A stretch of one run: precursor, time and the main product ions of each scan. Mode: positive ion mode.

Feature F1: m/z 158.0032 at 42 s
78.9971: 17
97.0075: 47
106.9918: 65
125.0023: 100
158.0028: 2

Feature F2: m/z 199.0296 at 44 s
78.9972: 4
97.0077: 19
106.9920: 41
125.0026: 100
148.0186: 2
158.0031: 43
176.0136: 28

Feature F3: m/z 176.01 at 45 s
78.9971: 5
97.0076: 26
106.9919: 42
125.0024: 100
130.0077: 2
148.0184: 4
158.0029: 23
176.0134: 13

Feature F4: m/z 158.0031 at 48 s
78.9972: 15
97.0076: 42
106.9919: 61
125.0024: 100
158.0029: 2

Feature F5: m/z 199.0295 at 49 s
78.9972: 3
97.0077: 19
106.9921: 39
125.0026: 100
148.0187: 2
158.0031: 42
168.9747: 2
174.9852: 2
176.0136: 29
184.9695: 4
188.9734: 2

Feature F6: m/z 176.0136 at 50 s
78.9972: 5
97.0076: 27
106.9919: 42
125.0025: 100
130.0078: 2
148.0185: 4
158.0029: 24
176.0134: 14

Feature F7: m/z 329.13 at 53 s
197.0923: 4
222.9554: 4
238.9507: 5
254.9448: 5
266.9451: 8
268.1064: 5
272.9563: 7
282.9397: 7
283.0926: 5
283.1291: 7
284.9556: 100
300.9505: 35
310.9342: 34
329.1345: 67

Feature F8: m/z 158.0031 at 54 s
78.9971: 15
97.0075: 46
106.9918: 62
125.0024: 100
158.0028: 2

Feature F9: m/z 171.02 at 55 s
78.9973: 10
97.0077: 80
102.0131: 3
120.0237: 46
130.0081: 56
133.0076: 3
147.0234: 15
148.0186: 100
161.0390: 3
171.0232: 9

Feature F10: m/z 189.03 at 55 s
78.9973: 8
97.0077: 58
106.9921: 37
125.0027: 100
133.0077: 24
147.0234: 18
148.0186: 16
151.0183: 34
161.0029: 11
161.0390: 22
165.9849: 13
166.0293: 24
171.0235: 33
179.0133: 21

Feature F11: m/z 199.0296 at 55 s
78.9972: 4
97.0077: 18
106.9920: 40
125.0026: 100
148.0186: 2
158.0030: 44
176.0135: 28

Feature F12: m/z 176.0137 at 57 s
78.9972: 5
97.0076: 27
106.9919: 42
125.0025: 100
130.0078: 2
148.0185: 4
158.0029: 24
176.0134: 14

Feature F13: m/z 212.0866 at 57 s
161.0753: 2
171.0235: 13
171.0597: 8
188.9737: 4
188.9982: 5
189.0346: 12
189.0704: 100
206.9842: 3
212.0870: 9

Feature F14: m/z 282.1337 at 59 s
149.0965: 8
151.0758: 7
160.0759: 3
178.0864: 13
191.1070: 6
194.1178: 10
212.9321: 4
222.9614: 6
224.0923: 12
235.9924: 7
236.1284: 28
240.1231: 6
254.0028: 3
282.1339: 100

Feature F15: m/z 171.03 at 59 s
78.9973: 9
97.0077: 76
102.0131: 3
120.0237: 45
130.0081: 57
148.0186: 100

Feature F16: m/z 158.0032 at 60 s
78.9971: 14
97.0076: 46
106.9918: 59
125.0024: 100
158.0028: 2

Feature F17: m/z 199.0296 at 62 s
78.9972: 3
97.0077: 18
106.9920: 40
125.0026: 100
148.0186: 2
158.0030: 43
176.0135: 29

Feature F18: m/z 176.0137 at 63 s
78.9972: 5
97.0076: 27
106.9919: 41
125.0024: 100
130.0078: 2
148.0184: 4
158.0029: 23
176.0134: 14

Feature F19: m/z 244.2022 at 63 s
83.0858: 3
100.0759: 3
100.1122: 93
111.0440: 2
114.0916: 3
117.1387: 5
128.0707: 5
209.1651: 33
227.1758: 23
244.2022: 100

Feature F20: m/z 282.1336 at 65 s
136.0620: 4
149.0963: 8
151.0757: 8
178.0865: 14
191.1069: 7
194.1177: 10
212.9323: 4
222.1125: 3
222.9615: 5
224.0919: 14
235.9926: 5
236.1283: 29
240.1235: 6
282.1339: 100

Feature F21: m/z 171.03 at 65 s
78.9973: 9
97.0077: 75
102.0130: 3
120.0237: 44
130.0080: 55
148.0186: 100

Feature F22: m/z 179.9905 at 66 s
156.9745: 6
156.9871: 28
162.0916: 5
174.9851: 100

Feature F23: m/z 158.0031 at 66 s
78.9972: 14
97.0076: 44
106.9919: 57
125.0024: 100
158.0029: 2

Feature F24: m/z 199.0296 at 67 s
78.9972: 4
97.0077: 19
106.9920: 40
125.0026: 100
158.0031: 44
176.0136: 29

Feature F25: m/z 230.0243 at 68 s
97.0077: 3
111.0234: 14
121.0077: 17
139.0183: 36
163.0185: 3
164.9976: 3
179.0133: 10
188.9974: 5
192.9927: 3
207.0084: 100
207.0491: 2
230.0244: 3

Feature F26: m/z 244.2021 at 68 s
83.0858: 3
100.0758: 2
100.1122: 85
111.0442: 2
114.0915: 6
117.1388: 5
128.0708: 4
131.1180: 3
209.1652: 30
227.1759: 26
244.2023: 100

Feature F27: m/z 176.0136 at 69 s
78.9972: 5
97.0076: 25
106.9919: 40
125.0025: 100
130.0078: 2
148.0185: 4
158.0029: 23
176.0134: 14

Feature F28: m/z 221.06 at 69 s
78.9972: 3
97.0077: 22
106.9920: 39
125.0026: 92
134.9870: 39
152.9976: 100
161.0964: 2
174.9852: 24
184.9821: 3
198.0010: 12
198.9790: 2
203.0499: 3
203.9717: 3
221.0598: 4

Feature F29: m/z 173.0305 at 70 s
90.9033: 3
97.0078: 3
99.0033: 11
122.0194: 62
131.9299: 2
132.0037: 19
149.9406: 9
150.0144: 100

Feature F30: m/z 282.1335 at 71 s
136.0620: 4
149.0962: 8
151.0757: 10
160.0757: 3
178.0866: 14
191.1069: 6
194.1178: 11
222.1116: 3
222.9612: 3
224.0923: 13
235.9925: 4
236.1285: 27
240.1233: 6
282.1338: 100

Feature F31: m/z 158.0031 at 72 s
78.9972: 14
97.0076: 46
106.9918: 57
125.0024: 100
158.0028: 2

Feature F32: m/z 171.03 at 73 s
78.9973: 9
97.0077: 76
102.0130: 4
120.0237: 45
130.0081: 57
148.0186: 100

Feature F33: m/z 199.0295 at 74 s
78.9972: 4
97.0077: 18
106.9920: 40
125.0026: 100
148.0187: 2
158.0031: 45
176.0136: 30

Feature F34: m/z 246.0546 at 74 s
95.0605: 17
111.0555: 12
138.1028: 29
152.0821: 5
159.0232: 5
161.0393: 12
177.0338: 6
179.0497: 7
200.0491: 57
205.0292: 27
218.0600: 5
222.9323: 8
223.0395: 16
246.0546: 100

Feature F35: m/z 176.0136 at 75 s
78.9972: 5
97.0076: 26
106.9919: 41
125.0025: 100
130.0078: 2
148.0185: 4
158.0030: 23
176.0134: 14

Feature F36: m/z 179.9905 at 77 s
134.0964: 2
152.0710: 2
156.9746: 5
156.9872: 20
162.0916: 12
174.9852: 100

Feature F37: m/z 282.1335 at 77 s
149.0964: 9
151.0757: 8
178.0865: 14
191.1068: 6
194.1177: 12
212.9325: 4
222.1122: 4
222.9614: 5
224.0922: 11
235.9931: 6
236.1283: 28
240.1230: 6
254.0038: 4
282.1340: 100

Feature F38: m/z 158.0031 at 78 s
78.9971: 13
97.0076: 44
106.9918: 54
125.0024: 100
158.0028: 2

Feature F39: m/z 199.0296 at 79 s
78.9972: 4
97.0077: 19
106.9920: 39
125.0026: 100
148.0187: 2
158.0031: 45
176.0136: 29
188.9731: 2

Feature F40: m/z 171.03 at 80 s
78.9973: 8
97.0078: 73
102.0131: 3
120.0237: 43
130.0081: 56
148.0187: 100

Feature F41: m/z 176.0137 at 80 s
78.9972: 5
97.0077: 26
106.9920: 41
125.0025: 100
130.0079: 2
148.0185: 4
158.0030: 24
176.0135: 14

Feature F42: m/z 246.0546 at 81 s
95.0605: 19
97.0762: 4
109.0763: 4
111.0554: 13
135.0793: 3
138.1027: 26
152.0818: 5
159.0226: 3
200.0490: 56
205.0288: 4
218.0601: 4
222.9322: 5
222.9607: 3
246.0545: 100

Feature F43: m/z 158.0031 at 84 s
78.9972: 12
97.0076: 45
106.9919: 55
125.0024: 100
158.0029: 2

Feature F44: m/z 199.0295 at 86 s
78.9972: 3
97.0077: 18
106.9921: 40
125.0026: 100
148.0187: 2
158.0031: 45
176.0136: 30
188.9732: 2

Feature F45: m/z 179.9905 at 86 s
134.0965: 2
156.9746: 5
156.9872: 17
162.0915: 8
174.9852: 100

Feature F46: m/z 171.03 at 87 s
78.9973: 9
89.0711: 2
97.0077: 76
102.0130: 3
120.0237: 45
130.0081: 57
148.0187: 100

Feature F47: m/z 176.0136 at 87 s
78.9972: 5
97.0076: 25
106.9919: 40
125.0025: 100
130.0078: 2
148.0185: 4
158.0029: 24
176.0134: 14

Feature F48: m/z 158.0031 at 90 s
78.9972: 13
97.0076: 44
106.9918: 54
125.0024: 100
158.0028: 2

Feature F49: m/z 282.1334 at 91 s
149.0964: 8
151.0756: 6
152.1072: 23
178.0867: 13
191.1071: 5
194.1173: 8
212.9326: 5
222.9616: 9
224.0924: 12
235.9931: 10
236.1283: 28
240.1242: 5
254.0032: 4
282.1339: 100

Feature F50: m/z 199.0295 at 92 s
78.9972: 3
97.0077: 18
106.9920: 39
125.0026: 100
148.0187: 2
158.0031: 46
176.0136: 30
188.9733: 2

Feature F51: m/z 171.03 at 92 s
78.9973: 8
97.0077: 75
102.0131: 3
120.0237: 42
130.0081: 56
148.0186: 100

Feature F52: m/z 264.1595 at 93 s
178.9715: 14
181.1461: 3
192.0028: 3
194.9667: 3
196.0972: 12
222.9615: 92
235.9927: 6
240.9719: 23
246.1105: 2
247.9581: 5
254.0032: 5
256.9642: 5
261.9565: 2
264.1596: 100

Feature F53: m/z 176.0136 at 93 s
78.9972: 5
97.0076: 25
106.9920: 39
125.0025: 100
130.0079: 2
148.0186: 4
158.0030: 23
176.0135: 15

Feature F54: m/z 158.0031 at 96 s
78.9972: 13
97.0076: 45
106.9919: 55
125.0024: 100
158.0028: 2

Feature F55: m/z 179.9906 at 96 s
91.0543: 3
121.0650: 2
134.0964: 4
148.0759: 4
156.9745: 6
156.9872: 18
162.0915: 2
174.9852: 100

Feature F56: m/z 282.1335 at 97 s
149.0965: 8
151.0757: 8
160.0761: 4
178.0866: 15
191.1070: 7
194.1179: 10
222.1122: 3
222.9613: 4
224.0922: 14
235.9931: 4
236.1284: 30
240.1233: 6
264.1211: 3
282.1338: 100

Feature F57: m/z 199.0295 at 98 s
78.9973: 3
97.0077: 18
106.9920: 40
125.0026: 100
148.0186: 2
158.0031: 45
176.0136: 30
188.9733: 2

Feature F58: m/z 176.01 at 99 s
78.9972: 5
97.0077: 26
106.9920: 40
125.0025: 100
130.0079: 2
148.0185: 4
158.0030: 24
176.0135: 15

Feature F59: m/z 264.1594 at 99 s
178.9716: 11
180.1389: 2
181.1460: 2
192.0030: 2
194.9664: 3
196.0970: 14
222.9615: 77
235.9932: 6
240.9719: 20
247.9589: 3
254.0036: 4
256.9641: 5
264.1596: 100

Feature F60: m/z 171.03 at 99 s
78.9973: 9
89.0711: 2
97.0077: 75
102.0131: 3
120.0237: 44
130.0081: 56
148.0186: 100

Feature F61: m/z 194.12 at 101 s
121.0888: 3
125.0031: 2
135.0441: 25
142.9781: 2
148.0185: 2
148.0756: 2
148.1123: 2
166.0293: 4
170.9733: 2
171.0264: 2
176.0133: 2
176.0706: 2
176.1070: 2
194.1176: 100

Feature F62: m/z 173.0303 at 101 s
97.0077: 3
99.0033: 11
122.0193: 64
132.0036: 19
149.9406: 5
150.0143: 100

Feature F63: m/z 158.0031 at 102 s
78.9971: 12
97.0076: 45
106.9918: 52
125.0024: 100
158.0028: 2

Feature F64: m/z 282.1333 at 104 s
105.0700: 2
132.0808: 2
149.0964: 8
151.0756: 9
160.0760: 4
178.0865: 15
191.1068: 5
194.1178: 11
218.1179: 2
222.1128: 3
224.0922: 14
236.1284: 29
240.1233: 6
282.1336: 100

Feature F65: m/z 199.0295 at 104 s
78.9972: 3
97.0077: 18
106.9920: 40
125.0026: 100
148.0186: 2
158.0030: 45
175.9847: 2
176.0135: 29
188.9732: 2

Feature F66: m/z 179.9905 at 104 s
91.0544: 6
121.0649: 15
148.0758: 3
156.9745: 6
156.9871: 14
174.9851: 100

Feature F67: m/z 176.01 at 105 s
78.9972: 5
97.0076: 26
106.9919: 40
125.0024: 100
148.0184: 4
158.0029: 24
176.0134: 15

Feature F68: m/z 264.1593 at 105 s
178.9713: 13
181.1467: 2
192.0025: 3
194.9657: 3
196.0970: 14
222.9614: 99
235.9930: 7
240.9719: 23
247.9582: 5
254.0035: 5
256.9637: 5
264.1596: 100

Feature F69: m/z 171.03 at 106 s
78.9972: 9
97.0077: 74
102.0131: 3
120.0237: 44
130.0080: 53
148.0186: 100

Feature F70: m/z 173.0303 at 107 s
97.0077: 3
99.0033: 11
122.0193: 64
132.0037: 20
149.9406: 5
150.0143: 100

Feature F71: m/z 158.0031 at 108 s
78.9971: 12
97.0076: 45
106.9918: 53
125.0024: 100
158.0028: 2

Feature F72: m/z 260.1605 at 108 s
83.0606: 37
84.0446: 34
86.0966: 39
101.0711: 7
129.0660: 7
132.1021: 40
141.0661: 6
174.9856: 5
196.1447: 17
197.1287: 46
225.1248: 5
236.9505: 9
242.1503: 100
243.1341: 42

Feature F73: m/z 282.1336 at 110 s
105.0700: 2
132.0809: 2
149.0964: 8
151.0756: 9
160.0760: 4
178.0865: 15
191.1069: 6
194.1179: 11
218.1180: 2
222.1129: 3
224.0922: 13
236.1285: 30
240.1234: 6
282.1336: 100

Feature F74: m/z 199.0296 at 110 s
78.9973: 3
97.0078: 19
106.9921: 40
125.0027: 100
148.0187: 2
158.0032: 44
176.0137: 29
188.9734: 2

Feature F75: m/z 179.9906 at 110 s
91.0545: 5
121.0650: 21
156.9748: 5
156.9873: 14
162.0553: 2
162.0905: 2
174.9853: 100

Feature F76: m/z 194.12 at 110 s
91.0544: 3
107.0492: 3
135.0443: 41
142.9784: 2
148.0185: 2
148.0759: 2
148.1121: 2
166.0296: 4
170.9728: 3
171.0262: 2
176.0136: 2
176.0705: 4
176.1071: 5
194.1178: 100

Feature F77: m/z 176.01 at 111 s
78.9972: 5
97.0077: 26
106.9920: 39
125.0026: 100
130.0080: 2
148.0186: 4
158.0031: 24
176.0136: 15

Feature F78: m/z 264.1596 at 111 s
178.9715: 7
180.0886: 1
180.1388: 2
181.1465: 3
194.9655: 2
196.0972: 15
222.9616: 43
235.9927: 3
240.9719: 11
246.1106: 2
247.9585: 1
254.0034: 2
256.9640: 2
264.1597: 100

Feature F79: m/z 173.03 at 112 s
97.0078: 3
99.0035: 11
122.0195: 63
132.0038: 19
149.9408: 4
150.0145: 100
173.0302: 2

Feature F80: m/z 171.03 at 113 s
78.9973: 9
89.0712: 2
97.0078: 76
102.0131: 3
120.0238: 44
130.0082: 57
148.0188: 100

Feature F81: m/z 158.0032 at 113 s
78.9972: 12
97.0076: 46
106.9919: 52
125.0025: 100
158.0029: 2

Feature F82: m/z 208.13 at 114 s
91.0544: 3
103.0544: 4
107.0494: 3
131.0494: 8
149.0600: 3
174.9854: 27
184.9697: 100
208.1337: 32

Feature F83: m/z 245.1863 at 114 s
83.0858: 5
100.1123: 100
111.0443: 2
117.1388: 7
140.1069: 3
142.0502: 3
201.0340: 2
209.1654: 22
210.1129: 4
210.1490: 4
227.1404: 2
227.1758: 11
245.1864: 99

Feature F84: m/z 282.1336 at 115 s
105.0700: 2
132.0809: 2
149.0964: 9
151.0756: 9
160.0759: 4
178.0865: 16
191.1069: 6
194.1178: 11
218.1181: 2
222.1128: 3
224.0922: 14
236.1285: 31
240.1234: 6
282.1335: 100

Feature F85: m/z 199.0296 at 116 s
78.9973: 3
97.0078: 18
106.9921: 41
125.0027: 100
148.0188: 2
158.0032: 45
176.0137: 30

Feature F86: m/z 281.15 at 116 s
122.0715: 2
123.0793: 6
136.0759: 22
165.0550: 3
182.0815: 7
219.1135: 2
234.9530: 2
235.1084: 2
236.0920: 2
245.1289: 25
263.1039: 5
263.1396: 21
264.1234: 2
281.1503: 100

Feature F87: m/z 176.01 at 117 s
78.9973: 5
97.0077: 26
106.9920: 40
125.0026: 100
130.0079: 2
148.0186: 4
158.0031: 24
176.0136: 15

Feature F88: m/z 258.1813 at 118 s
96.0810: 11
100.0758: 5
111.0443: 5
114.0916: 100
128.0709: 15
131.1182: 7
178.1226: 3
206.1181: 8
213.1606: 3
224.1288: 11
234.9524: 10
241.1552: 35
258.1809: 11

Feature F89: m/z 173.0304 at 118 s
97.0078: 3
99.0034: 11
122.0195: 61
132.0038: 19
149.9407: 4
150.0145: 100

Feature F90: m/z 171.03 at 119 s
78.9973: 9
97.0078: 74
102.0131: 3
120.0238: 42
130.0082: 56
148.0188: 100

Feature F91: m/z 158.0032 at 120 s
78.9972: 12
97.0077: 46
106.9920: 53
125.0025: 100
158.0030: 2

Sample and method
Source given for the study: Pseudonitzschia
Instrument: Q-Exactive
Extract: unfiltered
Material: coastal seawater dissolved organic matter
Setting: coastal seawater site
Study: Pseudonitzschia Metabolomes
MassIVE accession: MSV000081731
